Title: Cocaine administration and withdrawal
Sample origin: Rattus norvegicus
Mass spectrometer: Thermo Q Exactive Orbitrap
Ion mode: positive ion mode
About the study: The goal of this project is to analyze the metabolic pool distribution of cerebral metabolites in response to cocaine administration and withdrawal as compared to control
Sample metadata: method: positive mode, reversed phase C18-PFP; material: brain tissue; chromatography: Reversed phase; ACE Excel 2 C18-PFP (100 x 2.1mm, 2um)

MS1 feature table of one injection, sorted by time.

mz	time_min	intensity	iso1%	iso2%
422.0	2.57	2.9e4	-	-
595.2	2.57	2.8e4	-	-
474.9	2.57	2.7e4	-	-
612.1	2.58	7.8e4	-	-
302.0	2.58	7.0e4	-	-
592.1	2.58	5.1e4	-	-
393.1	2.58	3.9e4	-	-
318.2	2.58	3.7e4	-	-
216.2	2.58	3.7e4	-	-
287.1	2.58	3.4e4	-	-
222.2	2.58	3.0e4	-	-
291.2	2.58	2.7e4	-	-
399.0	2.58	4.2e4	-	-
657.9	2.58	3.7e4	-	-
652.8	2.58	3.3e4	-	-
531.4	2.59	5.4e4	-	-
612.6	2.59	5.4e4	-	-
523.9	2.59	4.6e4	-	-
158.2	2.59	3.8e4	-	-
948.1	2.59	3.5e4	-	-
195.1	2.59	7.3e4	-	-
710.9	2.59	7.2e4	61	29
947.4	2.59	3.7e4	-	-
399.9	2.59	3.1e4	-	-
756.0	2.60	6.7e4	-	-
416.0	2.60	5.2e4	29	-
486.1	2.60	4.3e4	24	-
209.2	2.60	3.5e4	-	-
415.2	2.60	3.4e4	-	-
763.5	2.60	2.8e4	-	-
755.4	2.61	1.3e5	-	-
311.2	2.61	7.8e4	-	-
956.1	2.61	7.5e4	48	-
607.4	2.61	7.3e4	-	-
357.0	2.61	6.6e4	-	-
312.3	2.61	5.6e4	-	-
194.1	2.61	4.9e4	-	-
663.4	2.61	3.4e4	-	-
212.9	2.61	3.0e4	-	-
717.9	2.62	8.5e4	-	-
566.4	2.62	5.1e4	-	-
569.8	2.62	3.9e4	-	-
580.4	2.63	1.1e5	18	-
295.1	2.63	1.1e5	20	-
724.9	2.63	9.2e4	26	-
720.2	2.63	5.4e4	35	-
199.0	2.63	5.0e4	-	-
568.9	2.63	4.8e4	-	-
349.2	2.63	3.9e4	21	-
595.6	2.63	3.5e4	31	-
468.8	2.63	3.0e4	-	-
966.1	2.63	2.8e4	-	-
327.2	2.63	5.3e4	-	-
690.9	2.63	5.1e4	35	-
105.1	2.63	4.2e4	-	-
333.1	2.63	3.5e4	-	-
872.8	2.63	2.8e4	-	-
358.1	2.63	2.8e4	-	-
725.6	2.64	5.5e4	-	-
182.0	2.64	3.7e4	-	-
526.4	2.64	3.3e4	-	-
785.0	2.64	3.2e4	-	-
165.1	2.64	3.1e4	-	-
502.4	2.65	6.5e4	-	-
209.9	2.65	4.4e4	-	-
834.7	2.65	4.1e4	-	-
700.3	2.65	3.7e4	-	-
766.7	2.65	2.7e4	-	-
180.2	2.65	9.4e4	-	-
145.2	2.65	8.6e4	-	-
757.0	2.65	6.0e4	37	-
167.1	2.65	5.9e4	-	-
212.2	2.65	5.8e4	-	-
765.2	2.65	5.0e4	69	-
205.0	2.65	4.6e4	-	-
80.3	2.65	4.3e4	-	-
529.7	2.65	3.9e4	-	-
836.6	2.65	3.5e4	-	-
162.1	2.65	2.7e4	-	-
488.6	2.66	1.1e5	25	-
403.2	2.66	3.8e4	-	-
267.9	2.67	9.4e4	19	-
251.1	2.67	8.1e4	19	-
651.0	2.67	6.8e4	-	-
563.9	2.67	6.4e4	-	-
856.7	2.67	5.4e4	-	-
674.3	2.67	4.2e4	-	-
855.9	2.67	3.3e4	-	-
672.5	2.67	2.8e4	-	-
451.9	2.68	7.5e4	22	-
257.5	2.68	5.0e4	-	-
369.9	2.68	5.0e4	-	-
751.7	2.68	4.7e4	-	-
644.1	2.68	3.7e4	-	-
367.1	2.68	3.3e4	-	-
386.9	2.68	2.9e4	-	-
699.9	2.68	2.9e4	-	-
398.1	2.69	1.1e5	-	-
343.9	2.69	5.9e4	-	-
156.2	2.69	3.9e4	-	-
